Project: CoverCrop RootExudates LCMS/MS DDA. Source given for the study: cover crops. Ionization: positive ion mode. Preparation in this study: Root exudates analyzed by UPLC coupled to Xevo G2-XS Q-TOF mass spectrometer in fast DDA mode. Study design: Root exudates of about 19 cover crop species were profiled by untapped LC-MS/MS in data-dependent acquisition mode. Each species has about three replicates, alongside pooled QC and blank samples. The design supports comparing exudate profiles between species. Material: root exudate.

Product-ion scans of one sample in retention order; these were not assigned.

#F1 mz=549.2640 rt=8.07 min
{"mz_values": [133.0835, 156.0955, 206.0468, 249.1126, 266.2468, 299.9778, 301.1825, 366.0142, 373.3782, 376.1296, 381.2244, 384.7711, 388.2963, 395.1824, 395.2082, 403.1642, 416.2891, 427.2097, 427.2221, 473.2904, 477.7341, 491.2655, 491.2827, 492.1703, 500.7336, 504.2171, 504.2383, 506.3963, 509.0358, 509.2404, 511.2489, 521.2669, 521.7693, 528.9280, 536.7894, 539.2185],
 "intensity_values": [191, 206, 169, 162, 162, 162, 250, 221, 198, 191, 191, 184, 184, 470, 169, 198, 184, 176, 176, 206, 176, 184, 170, 198, 206, 683, 1000, 176, 242, 191, 890, 191, 176, 566, 184, 184]}

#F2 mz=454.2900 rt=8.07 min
{"mz_values": [93.0671, 112.1174, 149.1382, 211.2126, 232.0890, 234.1593, 240.1464, 243.1514, 262.1285, 263.1292, 268.1230, 268.2620, 269.2666, 270.2615, 270.2701, 271.2742, 273.1288, 279.2276, 293.0648, 299.2062, 318.1661, 345.1023, 357.3464, 371.2253, 373.0775, 377.2484, 382.2096, 394.2448, 413.0602, 413.1617, 413.1933, 413.2115, 413.2655, 435.2477, 440.1213, 446.7152],
 "intensity_values": [70, 186, 59, 54, 59, 59, 52, 81, 56, 50, 47, 494, 1000, 89, 129, 212, 50, 68, 83, 61, 54, 47, 88, 61, 59, 70, 54, 59, 59, 52, 56, 50, 160, 59, 56, 77]}

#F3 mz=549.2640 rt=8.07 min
{"mz_values": [121.0984, 160.0459, 191.0787, 198.1120, 251.1225, 252.1881, 264.1445, 279.1237, 287.1187, 295.1898, 303.2126, 304.3466, 350.2461, 362.1601, 365.1816, 366.1374, 389.1279, 391.4485, 406.2176, 411.1996, 416.9862, 421.3236, 427.2200, 427.2391, 427.7184, 449.3098, 462.2582, 485.2134, 491.2382, 504.2269, 504.2442, 509.2488, 521.2492, 521.2786, 532.2730],
 "intensity_values": [90, 162, 85, 112, 130, 135, 85, 117, 108, 121, 130, 85, 85, 90, 126, 90, 94, 112, 715, 171, 108, 85, 121, 364, 90, 157, 144, 90, 108, 1000, 297, 126, 112, 162, 121]}

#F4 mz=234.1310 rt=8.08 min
{"mz_values": [55.0529, 55.0570, 69.0708, 70.9829, 72.0864, 74.0662, 77.0341, 79.0526, 81.0680, 83.0838, 84.0915, 93.0346, 93.0683, 93.0739, 95.0829, 95.0895, 97.0124, 97.0993, 100.0737, 102.0900, 105.0710, 107.0847, 107.0933, 109.1026, 111.0835, 113.0007, 119.0854, 121.1034, 122.1040, 123.0810, 135.1165, 141.0016, 149.0439, 175.1502, 205.1025, 232.1155],
 "intensity_values": [208, 145, 1000, 170, 87, 144, 140, 87, 242, 141, 181, 195, 356, 229, 151, 166, 141, 229, 213, 195, 117, 166, 90, 227, 184, 188, 123, 87, 83, 83, 105, 170, 83, 105, 90, 87]}

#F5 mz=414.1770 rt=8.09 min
{"mz_values": [85.0368, 89.0565, 119.0838, 133.0988, 149.0229, 150.0916, 155.0307, 163.1140, 165.0738, 167.1279, 178.0937, 181.0750, 189.0252, 219.1139, 231.0917, 236.1284, 254.1482, 287.1647, 291.1261, 297.0345, 300.1414, 303.1157, 305.1752, 312.1173, 317.0925, 327.1334, 328.0515, 332.2195, 341.1605, 355.1576, 360.1276, 372.2323, 373.2278, 396.2261, 397.2523],
 "intensity_values": [250, 205, 227, 318, 364, 216, 227, 261, 273, 261, 284, 364, 216, 205, 216, 261, 466, 205, 295, 216, 227, 318, 216, 227, 205, 1000, 284, 216, 205, 205, 284, 239, 329, 227, 216]}

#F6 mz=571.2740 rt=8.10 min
{"mz_values": [99.0412, 134.0538, 155.0795, 203.0395, 237.1223, 239.0908, 280.2419, 297.9416, 317.1726, 323.2549, 336.1241, 346.0471, 358.6790, 373.0835, 387.1617, 410.9132, 438.2134, 441.2717, 443.2952, 454.2524, 459.1578, 462.7358, 474.2467, 474.2665, 480.2153, 498.9061, 506.7283, 507.2834, 513.2629, 513.7501, 543.7717, 548.8190, 553.3064],
 "intensity_values": [162, 216, 162, 180, 270, 189, 324, 171, 189, 189, 189, 351, 234, 180, 225, 162, 162, 252, 225, 216, 180, 171, 531, 279, 189, 216, 1000, 243, 180, 171, 234, 288, 162]}

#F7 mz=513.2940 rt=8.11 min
{"mz_values": [134.9507, 175.0336, 177.0522, 221.1263, 239.1263, 253.1995, 264.1237, 278.2072, 279.1031, 292.1848, 293.2186, 296.2698, 317.2216, 319.1391, 323.0728, 354.0910, 358.1974, 359.2280, 388.2967, 395.1526, 403.2125, 408.9042, 417.1196, 430.6501, 435.1745, 441.1819, 449.1312, 449.2267, 457.2138, 468.2444, 471.5514, 477.2441, 478.3710, 480.7360, 496.2537, 513.3014],
 "intensity_values": [54, 44, 42, 67, 48, 46, 40, 83, 40, 42, 65, 42, 40, 50, 44, 48, 40, 40, 42, 50, 77, 42, 48, 61, 44, 40, 63, 40, 48, 44, 65, 52, 42, 50, 186, 1000]}

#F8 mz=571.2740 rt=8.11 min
{"mz_values": [89.0610, 149.0199, 169.1002, 198.0515, 231.1830, 243.1114, 249.0396, 257.1254, 263.0847, 295.1260, 300.0772, 306.8572, 313.1566, 323.6501, 337.2580, 345.1184, 365.0085, 387.1356, 409.1899, 435.9957, 436.2878, 443.5327, 475.2187, 503.1531, 512.2587, 513.7561, 515.7336, 523.2224, 525.3326, 529.9386, 534.0782, 541.1324, 543.7611, 550.2704, 552.2972, 554.3323],
 "intensity_values": [575, 450, 600, 625, 650, 550, 700, 500, 475, 800, 450, 475, 575, 950, 475, 475, 525, 725, 1000, 550, 500, 600, 650, 500, 500, 525, 650, 550, 650, 500, 475, 475, 450, 525, 600, 575]}

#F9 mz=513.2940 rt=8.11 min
{"mz_values": [87.0625, 89.0578, 137.1020, 195.0928, 199.1344, 201.1489, 240.9791, 253.0836, 270.0818, 271.1129, 286.1624, 313.1041, 321.0462, 328.1590, 339.2551, 341.2468, 344.1398, 350.1138, 357.1951, 363.7126, 375.0806, 381.1803, 382.9388, 398.3593, 400.2210, 402.1321, 406.7102, 415.2155, 427.1700, 431.1893, 462.3137, 473.2877, 478.3480, 479.2924, 481.2539, 513.2874],
 "intensity_values": [186, 133, 279, 126, 133, 146, 119, 259, 119, 126, 133, 133, 239, 133, 199, 133, 119, 133, 139, 146, 206, 126, 265, 146, 139, 139, 119, 139, 252, 119, 126, 246, 133, 199, 133, 1000]}

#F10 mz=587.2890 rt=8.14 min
{"mz_values": [125.0609, 129.0530, 129.0936, 132.9003, 136.0535, 148.0137, 184.9990, 208.0643, 223.1209, 224.9698, 228.0986, 243.0979, 259.0845, 279.1147, 297.1404, 392.1641, 400.2922, 402.2130, 411.2068, 430.1654, 440.8457, 441.2360, 446.1913, 449.2045, 452.2881, 458.3199, 528.2768, 531.2708, 541.3039, 543.1665, 558.2733, 559.4151, 565.3038, 570.3879, 578.2825, 578.8250],
 "intensity_values": [1000, 242, 212, 192, 192, 242, 192, 192, 242, 202, 242, 374, 263, 273, 202, 333, 192, 232, 374, 242, 192, 273, 252, 212, 293, 202, 212, 525, 192, 192, 202, 495, 273, 192, 212, 293]}

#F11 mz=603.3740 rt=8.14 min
{"mz_values": [118.0845, 133.0861, 169.1089, 177.1613, 190.1664, 193.1302, 217.1640, 228.0660, 262.1863, 276.1773, 330.0011, 353.2207, 355.0766, 373.3063, 375.2056, 437.1538, 440.2998, 441.3410, 446.2129, 453.3304, 453.3468, 454.1331, 454.3460, 471.3418, 471.3661, 482.2776, 503.2368, 532.2257, 544.8160, 545.1481, 551.2982, 554.3723, 562.8998, 580.8005, 593.3499, 595.2943],
 "intensity_values": [143, 301, 225, 273, 266, 191, 171, 273, 178, 171, 164, 150, 184, 348, 321, 225, 321, 157, 171, 266, 321, 178, 389, 332, 1000, 423, 150, 191, 232, 171, 218, 205, 403, 205, 519, 171]}

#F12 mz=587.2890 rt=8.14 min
{"mz_values": [89.0601, 99.0843, 99.9884, 106.0686, 111.0086, 136.0606, 165.9371, 207.0634, 222.1433, 235.2094, 247.1309, 257.2016, 259.1537, 301.0702, 316.1129, 322.2149, 348.1870, 351.0741, 389.2862, 409.3004, 415.1637, 424.1695, 439.2558, 467.3193, 470.3060, 489.1775, 493.3297, 498.3070, 500.2315, 514.2927, 527.2133, 558.2642, 558.3046, 558.7863, 565.2960, 579.7877],
 "intensity_values": [1000, 465, 581, 465, 465, 465, 651, 977, 465, 907, 512, 465, 535, 581, 512, 535, 512, 465, 465, 767, 558, 465, 512, 860, 791, 558, 581, 558, 465, 465, 581, 465, 837, 907, 512, 465]}

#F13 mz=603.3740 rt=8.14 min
{"mz_values": [99.0845, 134.1028, 173.8531, 189.1736, 209.0535, 219.1330, 229.0001, 233.1272, 235.1684, 248.2082, 266.1591, 272.8140, 292.1588, 352.1486, 386.1425, 435.3927, 448.1769, 453.3197, 453.3318, 453.3609, 454.3432, 461.2995, 467.0798, 469.1686, 470.7483, 471.3650, 475.1860, 480.5687, 494.2934, 509.2590, 557.2330, 559.3563, 566.3068, 578.3457, 579.8258, 583.9756],
 "intensity_values": [536, 188, 232, 215, 384, 188, 188, 206, 188, 366, 349, 268, 259, 232, 232, 188, 197, 343, 1000, 206, 188, 232, 188, 215, 188, 366, 241, 215, 188, 250, 402, 188, 393, 250, 215, 215]}

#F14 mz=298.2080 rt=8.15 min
{"mz_values": [79.0524, 79.0577, 83.0545, 83.0882, 97.1044, 98.0996, 100.1165, 107.0856, 108.0817, 124.1118, 124.1185, 125.0968, 125.1194, 135.0831, 152.1075, 153.1115, 224.2117],
 "intensity_values": [77, 59, 45, 95, 40, 49, 222, 150, 32, 480, 223, 189, 68, 80, 1000, 113, 45]}

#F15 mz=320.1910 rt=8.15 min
{"mz_values": [81.0317, 94.0626, 95.0869, 98.0977, 105.0769, 110.9772, 111.0620, 112.0145, 119.0887, 121.0260, 123.1184, 139.0543, 140.0301, 149.0898, 151.1110, 170.0554, 177.0822, 181.0678, 185.1970, 187.0745, 190.0849, 201.0503, 215.1824, 220.0957, 221.1304, 227.0538, 234.1435, 238.0966, 238.1059, 238.1420, 262.0975, 279.1075, 280.1009, 293.1236, 302.2490],
 "intensity_values": [297, 281, 313, 469, 485, 281, 359, 313, 359, 500, 313, 1000, 281, 281, 297, 297, 344, 375, 375, 375, 313, 313, 281, 313, 359, 297, 297, 391, 281, 313, 344, 406, 406, 313, 328]}

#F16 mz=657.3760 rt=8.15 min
{"mz_values": [133.0836, 179.0665, 182.1456, 186.8815, 219.0785, 358.1612, 395.2222, 396.1765, 402.2252, 410.3046, 413.1074, 426.2145, 521.6708, 524.3221, 527.2924, 535.2673, 540.3813, 557.8747, 571.6524, 577.0385, 579.3821, 597.2499, 602.7895, 613.3724, 617.2719, 617.3246, 617.3823, 623.2275, 625.3190, 639.4242, 653.0250],
 "intensity_values": [171, 163, 146, 252, 154, 146, 163, 268, 146, 228, 154, 171, 195, 293, 179, 146, 309, 317, 203, 163, 1000, 171, 171, 187, 171, 146, 154, 179, 358, 203, 163]}

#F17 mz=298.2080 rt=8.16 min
{"mz_values": [79.0538, 83.0855, 97.0999, 100.1143, 107.0851, 124.1113, 124.1187, 125.0943, 135.0786, 142.1279, 152.1069, 153.1089, 185.1321, 212.9528],
 "intensity_values": [61, 100, 94, 195, 101, 471, 215, 129, 40, 36, 1000, 37, 38, 35]}

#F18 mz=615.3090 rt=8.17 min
{"mz_values": [133.0833, 158.9644, 177.0871, 290.1270, 292.1830, 304.9010, 333.1226, 333.2117, 351.2303, 357.1256, 357.1418, 373.1419, 403.2038, 445.3269, 448.1010, 450.3300, 472.3357, 493.1700, 494.2141, 494.3818, 500.3361, 505.3053, 512.9642, 529.8409, 531.7792, 552.0656, 557.8113, 569.0038, 570.2675, 572.2756, 574.1553, 605.3472],
 "intensity_values": [308, 308, 321, 308, 308, 539, 244, 282, 603, 295, 256, 244, 244, 308, 244, 295, 244, 346, 372, 436, 231, 1000, 308, 372, 334, 231, 256, 308, 269, 269, 231, 269]}

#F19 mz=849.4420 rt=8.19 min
{"mz_values": [205.0678, 330.9731, 344.9156, 383.1227, 399.1767, 409.1935, 424.2129, 454.1858, 581.3473, 604.3105, 608.1165, 662.5947, 677.3423, 687.4957, 719.2476, 738.5710, 764.8756, 767.9477, 790.3964, 820.4174, 821.7346, 838.8326, 849.4483],
 "intensity_values": [39, 80, 39, 35, 51, 82, 66, 59, 43, 37, 39, 78, 35, 45, 37, 39, 92, 37, 49, 70, 37, 39, 1000]}

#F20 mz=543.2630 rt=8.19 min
{"mz_values": [89.0573, 117.0994, 138.0943, 144.1167, 177.1089, 204.0816, 206.0437, 217.1085, 222.1533, 245.1199, 259.1095, 274.2013, 279.2302, 302.8513, 309.3557, 317.9883, 345.0804, 347.2083, 357.0983, 365.2184, 367.1588, 399.1034, 403.1754, 407.1221, 415.2891, 423.1741, 424.2387, 437.2689, 459.7144, 469.4429, 486.2165, 502.2124, 503.2111, 504.2068, 507.2955, 543.2576],
 "intensity_values": [217, 168, 95, 190, 118, 86, 109, 95, 91, 100, 91, 91, 145, 154, 122, 127, 177, 95, 118, 258, 86, 140, 140, 163, 95, 113, 109, 95, 109, 113, 122, 95, 95, 91, 91, 1000]}

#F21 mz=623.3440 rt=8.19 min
{"mz_values": [77.0365, 112.0953, 115.9628, 319.1494, 329.1550, 345.2021, 374.2068, 389.1526, 394.2879, 411.2084, 415.0542, 415.9949, 417.1990, 419.0013, 423.0210, 468.3440, 471.2352, 487.2603, 489.9547, 495.2255, 519.1307, 537.2004, 545.2411, 548.8987, 551.1767, 577.3046, 581.3245, 605.3676, 607.0692, 608.7241, 615.4229, 623.3387],
 "intensity_values": [206, 323, 206, 304, 235, 186, 196, 235, 206, 402, 363, 245, 216, 235, 216, 206, 176, 764, 186, 265, 382, 176, 176, 206, 225, 245, 196, 186, 216, 216, 284, 1000]}

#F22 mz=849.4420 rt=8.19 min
{"mz_values": [244.1847, 298.1136, 327.1523, 383.1080, 418.0834, 458.2154, 483.2914, 508.3493, 519.2035, 537.3515, 601.2705, 605.8154, 622.0474, 646.9891, 651.1328, 656.0009, 662.0251, 668.3875, 688.3149, 693.6142, 707.8768, 713.9199, 720.6320, 722.8462, 772.0767, 804.2412, 831.4468, 833.4381, 844.4449],
 "intensity_values": [346, 442, 365, 365, 481, 346, 346, 346, 731, 385, 481, 442, 500, 577, 346, 346, 866, 577, 750, 365, 635, 462, 423, 500, 1000, 654, 385, 346, 346]}

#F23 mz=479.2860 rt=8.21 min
{"mz_values": [112.1153, 124.9935, 149.1338, 151.0677, 182.9311, 184.0346, 186.1013, 193.0572, 218.9907, 226.1271, 242.1166, 281.1030, 298.9617, 301.1968, 307.0954, 327.1227, 364.1237, 370.2046, 377.1452, 380.1537, 383.2683, 388.1905, 401.2800, 403.2151, 411.1938, 417.2748, 435.2904, 438.1675, 438.2664, 439.1229, 439.1952, 439.2912, 444.7154, 461.2985, 471.2397, 473.2420],
 "intensity_values": [282, 306, 259, 294, 235, 247, 235, 235, 270, 529, 235, 270, 247, 259, 259, 247, 282, 306, 282, 329, 247, 318, 294, 388, 423, 247, 341, 529, 1000, 388, 482, 412, 318, 329, 247, 282]}

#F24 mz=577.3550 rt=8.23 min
{"mz_values": [90.0627, 112.1142, 150.0841, 172.1126, 218.0755, 235.1351, 240.0790, 301.1418, 307.0338, 333.1268, 334.2874, 355.1765, 365.9707, 373.6919, 384.1960, 389.8014, 397.3110, 398.2195, 398.3142, 400.9821, 418.1940, 429.0385, 434.2751, 463.2399, 471.1797, 478.1728, 485.1933, 494.0914, 497.0632, 510.2847, 514.1365, 531.3688, 540.2252, 543.7922, 549.2745, 559.2822],
 "intensity_values": [47, 49, 74, 74, 61, 78, 61, 49, 54, 69, 101, 61, 59, 74, 59, 81, 1000, 47, 417, 59, 59, 61, 69, 118, 105, 81, 54, 54, 52, 49, 52, 54, 52, 49, 66, 56]}

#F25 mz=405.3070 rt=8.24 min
{"mz_values": [86.9143, 107.0875, 141.0638, 149.0977, 163.1095, 163.1196, 173.0979, 181.0410, 191.1083, 195.1410, 216.1483, 219.0947, 219.1035, 223.1330, 223.1425, 225.0900, 237.1436, 237.1560, 241.1867, 248.1955, 251.1262, 251.1389, 255.1583, 255.1681, 265.1404, 265.1613, 271.1553, 272.1339, 285.3004, 300.0110, 302.2290, 303.1520, 329.2126, 349.2336, 361.0481, 387.2166],
 "intensity_values": [76, 118, 126, 81, 578, 237, 109, 76, 976, 94, 61, 123, 167, 228, 56, 81, 136, 137, 98, 57, 1000, 467, 96, 63, 196, 146, 57, 81, 57, 74, 85, 63, 76, 78, 87, 65]}

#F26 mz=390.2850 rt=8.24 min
{"mz_values": [209.1308, 210.1339, 210.1520, 226.1549, 255.1267, 257.2178, 260.1636, 291.8645, 308.2285, 308.2410],
 "intensity_values": [1000, 45, 38, 127, 46, 36, 40, 70, 132, 104]}

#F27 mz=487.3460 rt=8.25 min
{"mz_values": [55.0545, 81.0704, 100.0756, 100.1127, 132.0463, 135.0810, 136.0617, 137.0610, 143.1091, 150.0168, 163.1630, 174.0638, 187.0844, 189.1034, 192.1370, 205.1572, 209.0890, 219.0744, 223.0995, 226.1824, 236.0069, 254.2084, 261.2613, 272.1725, 280.2260, 302.2336, 304.2145, 304.2226, 339.2410, 352.3214, 384.1335, 390.2740, 405.2148, 427.1555, 432.1770, 456.1143],
 "intensity_values": [58, 58, 51, 80, 58, 49, 1000, 49, 71, 90, 51, 126, 131, 49, 90, 58, 66, 63, 75, 100, 51, 107, 97, 78, 61, 73, 75, 169, 73, 54, 78, 68, 88, 51, 51, 51]}

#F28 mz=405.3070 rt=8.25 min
{"mz_values": [122.0551, 128.0422, 136.0560, 147.1154, 149.0615, 159.0831, 163.1137, 173.1286, 177.1292, 191.1037, 191.1129, 192.9572, 193.1130, 207.1376, 219.1063, 223.1391, 224.1582, 226.1310, 241.1830, 241.1950, 251.1284, 255.1574, 277.0797, 278.1515, 283.1595, 288.1261, 297.1676, 302.2253, 318.1348, 323.2672, 331.2852, 343.1830, 343.2263, 359.1661, 364.1303, 387.3338],
 "intensity_values": [67, 83, 88, 221, 55, 53, 585, 53, 74, 378, 611, 76, 58, 272, 547, 407, 65, 51, 51, 83, 1000, 187, 65, 58, 173, 72, 97, 53, 65, 152, 69, 136, 55, 60, 72, 118]}

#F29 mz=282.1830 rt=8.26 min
{"mz_values": [81.0683, 83.0457, 93.0715, 107.0841, 107.0950, 117.0668, 123.0505, 125.0590, 132.0902, 159.1239, 163.1006, 163.1130, 167.0732, 173.0487, 185.1152, 191.1060, 195.1263, 195.1496, 218.1440, 222.1360, 223.1539, 224.1461, 225.0820, 225.1187, 225.1402, 225.1543, 231.1180, 236.1729, 238.1577, 238.1694, 240.1887, 242.1070, 253.1841, 268.1971, 272.3236, 282.1805],
 "intensity_values": [157, 193, 272, 164, 179, 157, 186, 150, 157, 528, 171, 1000, 193, 157, 171, 421, 321, 157, 521, 243, 157, 307, 241, 186, 257, 428, 293, 193, 236, 386, 264, 207, 271, 264, 193, 278]}

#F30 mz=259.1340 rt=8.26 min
{"mz_values": [56.9658, 79.0558, 83.0846, 91.0502, 91.0551, 95.0839, 119.0804, 121.1081, 129.0750, 130.9245, 142.0768, 149.1348, 163.0736, 166.0892, 178.0882, 186.1250, 188.1387, 189.0421, 192.0920, 200.9188, 202.1513, 219.0573, 228.1124, 231.1224, 244.0781, 244.0899, 245.1214],
 "intensity_values": [520, 820, 420, 600, 337, 400, 380, 420, 420, 400, 660, 360, 400, 460, 500, 800, 480, 380, 440, 360, 380, 400, 380, 440, 1000, 420, 360]}

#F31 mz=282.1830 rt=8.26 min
{"mz_values": [82.0748, 97.1070, 107.0916, 109.0585, 115.0743, 121.0617, 134.0994, 135.0744, 135.1130, 145.0924, 153.0678, 157.1019, 157.1457, 160.0478, 163.1122, 163.1188, 184.1096, 185.1257, 191.1113, 195.1066, 196.1215, 197.1055, 197.1290, 199.1272, 200.1454, 201.0370, 209.1004, 211.1342, 223.1023, 224.1430, 225.1538, 227.9533, 238.1648, 250.1331, 252.1751, 253.1694],
 "intensity_values": [250, 250, 1000, 319, 233, 207, 750, 371, 336, 181, 224, 267, 224, 224, 588, 448, 190, 241, 854, 405, 276, 207, 534, 207, 259, 215, 181, 414, 233, 233, 543, 207, 579, 198, 526, 207]}

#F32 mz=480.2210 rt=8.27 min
{"mz_values": [131.0821, 139.0650, 150.0256, 155.0775, 163.1099, 166.9077, 191.0769, 211.1375, 251.1178, 279.0783, 290.2568, 293.1590, 337.1143, 337.9584, 359.1144, 379.3063, 399.2258, 412.1889, 418.2206, 421.2036, 436.2600, 439.1550, 440.1143, 440.1762, 440.2790, 442.2585, 453.2275, 453.2580, 463.1643],
 "intensity_values": [370, 352, 333, 1000, 333, 426, 537, 407, 352, 574, 370, 444, 370, 333, 333, 666, 870, 352, 370, 370, 574, 389, 500, 518, 352, 463, 333, 389, 407]}

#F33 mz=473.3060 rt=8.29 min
{"mz_values": [105.0700, 112.1117, 121.0278, 151.1125, 165.0808, 168.0195, 193.0601, 199.0662, 222.1496, 225.0784, 275.2249, 305.0348, 307.1560, 338.1239, 345.2659, 346.2559, 347.1912, 351.8020, 352.1675, 355.3462, 363.1449, 377.1894, 390.8475, 392.0321, 393.0794, 396.3061, 399.1356, 405.0300, 414.3096, 419.3120, 432.1513, 433.2516, 445.7048, 456.2539, 456.3819, 473.3043],
 "intensity_values": [445, 164, 140, 156, 140, 164, 234, 156, 156, 172, 273, 187, 164, 187, 265, 156, 156, 148, 195, 195, 187, 164, 179, 164, 148, 234, 172, 148, 335, 156, 148, 374, 164, 148, 172, 1000]}

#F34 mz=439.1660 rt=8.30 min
{"mz_values": [109.1022, 123.1240, 141.9802, 152.1118, 160.9915, 164.9428, 180.0985, 204.1099, 212.1127, 217.1244, 233.0866, 238.1932, 241.1357, 255.1793, 261.1799, 263.1316, 267.1400, 267.1789, 275.9709, 307.0881, 307.1788, 310.1039, 314.9902, 315.1335, 323.0513, 342.1716, 351.8152, 355.2064, 357.1340, 357.8065, 394.4184, 398.2942, 399.1652, 399.1957, 411.2817, 421.3422],
 "intensity_values": [240, 165, 273, 248, 149, 223, 165, 149, 207, 182, 157, 289, 314, 173, 157, 306, 149, 240, 149, 207, 149, 264, 207, 182, 149, 306, 240, 215, 165, 157, 165, 173, 1000, 157, 198, 198]}

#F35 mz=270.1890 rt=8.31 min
{"mz_values": [83.9669, 91.0511, 117.0795, 118.0779, 136.1155, 141.0683, 145.0953, 149.1338, 154.0827, 159.1167, 160.1084, 162.0290, 170.0986, 175.1121, 185.0702, 185.1185, 185.1252, 198.1117, 199.1474, 200.1191, 201.1013, 209.1270, 210.1263, 210.1421, 213.1429, 216.0783, 222.0454, 223.1053, 223.1370, 224.1209, 226.1544, 226.1683, 241.1835, 252.1779, 254.1149, 270.1888],
 "intensity_values": [316, 172, 546, 287, 201, 172, 211, 211, 192, 220, 172, 249, 192, 192, 326, 1000, 465, 172, 230, 172, 192, 172, 211, 172, 230, 211, 211, 172, 182, 239, 613, 421, 182, 968, 201, 364]}

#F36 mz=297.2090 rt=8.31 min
{"mz_values": [57.0709, 80.0603, 81.0724, 95.0487, 95.0846, 99.0596, 105.0097, 121.1006, 131.0847, 136.0816, 140.9138, 155.1428, 158.1987, 163.1412, 164.1170, 170.9322, 171.0791, 173.0944, 181.0997, 184.1077, 195.0614, 205.0527, 205.0944, 213.1543, 214.9184, 224.1098, 226.1308, 227.0744, 254.1588, 254.1969, 255.2076, 256.0906, 280.1970],
 "intensity_values": [449, 308, 1000, 423, 269, 333, 295, 244, 397, 256, 308, 308, 256, 231, 308, 256, 423, 244, 231, 231, 256, 282, 423, 231, 231, 244, 231, 295, 282, 256, 269, 462, 269]}

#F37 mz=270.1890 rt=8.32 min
{"mz_values": [91.0543, 105.0701, 109.0987, 117.0220, 131.0804, 138.0414, 142.0793, 146.1021, 153.0715, 155.0854, 157.0829, 167.0706, 171.1163, 172.1182, 183.0977, 186.1306, 197.1267, 198.1299, 199.1459, 200.1404, 210.1184, 211.1507, 212.1459, 213.0936, 218.1951, 224.1229, 224.1563, 225.1254, 226.1632, 241.0786, 242.1630, 250.1629, 252.1710, 252.1893, 253.0933, 255.1176],
 "intensity_values": [207, 159, 199, 159, 191, 151, 143, 215, 151, 151, 199, 143, 215, 310, 151, 159, 175, 286, 207, 151, 143, 183, 143, 151, 167, 183, 215, 191, 223, 151, 151, 159, 1000, 867, 161, 159]}

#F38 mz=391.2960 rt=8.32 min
{"mz_values": [83.0829, 107.0899, 109.0718, 125.0598, 131.0037, 155.0867, 170.9682, 181.1713, 191.0267, 192.9901, 195.1462, 201.0892, 202.1241, 207.1092, 216.1319, 220.1367, 227.1658, 227.1787, 230.1978, 253.1051, 260.1377, 282.0968, 286.2264, 301.0681, 309.2194, 309.2548, 310.2559, 311.1603, 333.2034, 351.1627, 351.1763, 351.2027, 352.8761, 357.2016, 374.2279, 374.2564],
 "intensity_values": [73, 58, 61, 112, 58, 61, 55, 55, 55, 61, 82, 67, 64, 58, 55, 61, 55, 143, 55, 73, 61, 67, 73, 70, 61, 1000, 55, 143, 82, 128, 75, 79, 82, 55, 67, 73]}

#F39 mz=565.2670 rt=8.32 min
{"mz_values": [59.0635, 79.0582, 167.1443, 185.1660, 207.0973, 223.0732, 265.2561, 273.0745, 283.2161, 287.1601, 288.1022, 293.1994, 301.0760, 304.1888, 305.1548, 336.1792, 337.2487, 339.1664, 348.2189, 351.2153, 365.1756, 401.2855, 403.2109, 409.0559, 418.1328, 431.2267, 443.7235, 465.2805, 472.7495, 477.3606, 504.2364, 519.3011, 525.3348, 546.2880, 556.8109, 557.7771],
 "intensity_values": [582, 304, 253, 253, 393, 506, 240, 279, 380, 253, 355, 279, 494, 253, 342, 266, 279, 506, 304, 253, 405, 355, 557, 329, 595, 253, 316, 266, 253, 253, 291, 253, 607, 266, 1000, 304]}

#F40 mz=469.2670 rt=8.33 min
{"mz_values": [81.0744, 85.0387, 93.0464, 119.0855, 130.0679, 133.1048, 219.1724, 244.1283, 245.1534, 247.0183, 249.1525, 271.2207, 277.1505, 315.1630, 330.1494, 334.3099, 369.1479, 369.2592, 371.1552, 388.1354, 398.7618, 400.1760, 406.3197, 409.2365, 410.2831, 428.1611, 428.1790, 451.3450, 460.4757],
 "intensity_values": [362, 420, 290, 333, 261, 261, 290, 275, 261, 1000, 261, 362, 304, 304, 275, 261, 261, 275, 449, 304, 290, 261, 275, 435, 261, 261, 348, 261, 290]}
